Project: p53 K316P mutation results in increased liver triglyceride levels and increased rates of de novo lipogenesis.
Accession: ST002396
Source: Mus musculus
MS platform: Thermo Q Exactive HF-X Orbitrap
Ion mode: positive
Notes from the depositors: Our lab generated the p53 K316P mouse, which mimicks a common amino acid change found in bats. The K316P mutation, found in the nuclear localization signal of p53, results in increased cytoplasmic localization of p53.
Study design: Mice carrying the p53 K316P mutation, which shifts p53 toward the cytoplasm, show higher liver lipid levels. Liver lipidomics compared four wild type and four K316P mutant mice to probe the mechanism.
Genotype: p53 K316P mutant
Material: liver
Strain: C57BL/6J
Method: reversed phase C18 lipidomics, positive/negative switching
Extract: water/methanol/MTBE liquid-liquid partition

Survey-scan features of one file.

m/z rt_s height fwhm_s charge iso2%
219.2105 208 8.2e5 19 - -
623.5000 208 8.1e5 62 - -
898.7858 208 6.1e5 23 - -
570.4563 208 5.6e5 28 - -
674.5073 208 5.5e5 29 - -
268.1824 208 4.9e5 30 - -
697.3617 209 2.3e7 21 1 10
1295.5858 209 2.1e7 8 1 32
700.3136 209 1.9e7 22 1 9
1290.6305 209 1.8e7 7 1 26
738.4256 209 1.8e7 22 1 13
724.4097 209 1.7e7 21 1 10
1273.6037 209 1.5e7 8 1 30
675.2609 209 1.3e7 22 1 13
913.4510 209 9.3e6 10 1 30
525.1803 209 6.2e6 13 1 -
696.3807 209 3.8e6 22 - -
393.0863 209 3.4e6 21 1 -
1926.9281 209 2.6e6 5 1 60
736.4092 209 2.0e6 24 1 -
1291.1336 209 2.0e6 4 1 -
710.3949 209 2.0e6 22 1 -
1609.2841 209 1.9e6 6 2 -
678.3319 209 1.9e6 21 1 -
1311.5604 209 1.8e6 11 1 -
977.4349 209 1.3e6 6 2 -
641.2974 209 1.3e6 13 1 -
684.3396 209 1.1e6 21 - -
290.2690 209 9.2e5 227 - -
630.4692 209 8.1e5 30 - -
453.1437 209 7.8e5 14 - -
974.9581 209 7.7e5 6 2 -
600.4691 209 5.7e5 177 - -
469.1180 209 5.1e5 6 - -
1020.7782 209 4.6e5 34 - -
681.3430 211 6.7e6 22 - -
682.3663 211 4.1e6 7 1 -
452.3732 211 3.1e6 17 1 -
1931.8869 211 2.9e6 7 1 77
551.3815 211 2.8e6 18 1 -
663.4924 211 2.1e6 42 - -
695.3572 211 1.9e6 7 - -
633.5173 211 1.8e6 21 - -
1296.0882 211 1.5e6 6 - -
346.3333 211 1.5e6 20 1 -
1293.1079 211 1.2e6 6 1 -
634.4997 211 1.1e6 15 1 -
1611.7560 211 1.1e6 6 - -
878.5435 211 8.6e5 4 - -
1374.7250 211 8.2e5 8 - -
668.3470 211 6.9e5 25 - -
449.1481 211 5.2e5 8 - -
652.5114 211 4.8e5 8 - -
608.4852 211 4.5e5 9 - -
226.1803 211 4.3e5 37 - -
528.3929 212 4.0e6 19 - -
631.5027 212 3.4e6 41 1 -
504.3447 212 1.6e6 21 1 -
511.3884 212 1.2e6 18 - -
620.3918 212 5.4e5 19 - -
879.7421 212 4.0e5 63 - -
590.4997 212 3.9e5 32 - -
916.5618 213 4.2e6 7 1 17
525.3648 213 8.1e5 26 - -
526.4310 215 6.3e5 23 - -
314.2773 215 5.0e5 18 - -
454.2928 216 6.5e6 18 1 4
476.2747 216 1.0e6 12 1 -
498.2571 216 5.6e5 11 - -
242.2480 217 3.8e6 22 1 -
533.5044 217 7.9e5 12 1 -
643.5144 217 6.3e5 16 1 -
531.3167 223 4.3e5 16 - -
487.3528 224 6.1e6 19 1 5
286.2719 224 1.8e6 20 1 -
302.2457 224 1.2e6 25 1 -
509.3347 224 8.0e5 18 - -
486.3462 224 4.2e5 15 - -
280.2638 225 2.3e7 20 1 2
263.2373 225 8.6e6 20 1 2
480.3090 225 4.8e6 19 1 5
245.2266 225 3.0e6 18 1 -
559.5204 225 2.6e6 10 1 8
339.2896 225 1.3e6 21 1 -
502.2910 225 7.1e5 19 1 -
524.2732 225 4.1e5 15 - -
548.3717 227 3.6e6 25 1 -
540.3668 227 7.7e5 18 1 -
445.3405 227 4.1e5 12 - -
480.3446 228 4.4e5 18 1 -
563.2662 230 3.0e6 19 1 9
478.3896 230 6.2e5 19 1 -
630.4851 235 5.1e5 17 - -
547.5207 235 5.0e5 18 1 -
408.2937 235 5.0e5 14 1 -
482.3613 240 2.9e6 17 1 5
341.3055 242 9.0e5 20 1 -
583.3250 242 6.6e5 19 1 -
510.3565 244 8.7e6 19 1 4
268.2639 244 5.4e6 17 1 2
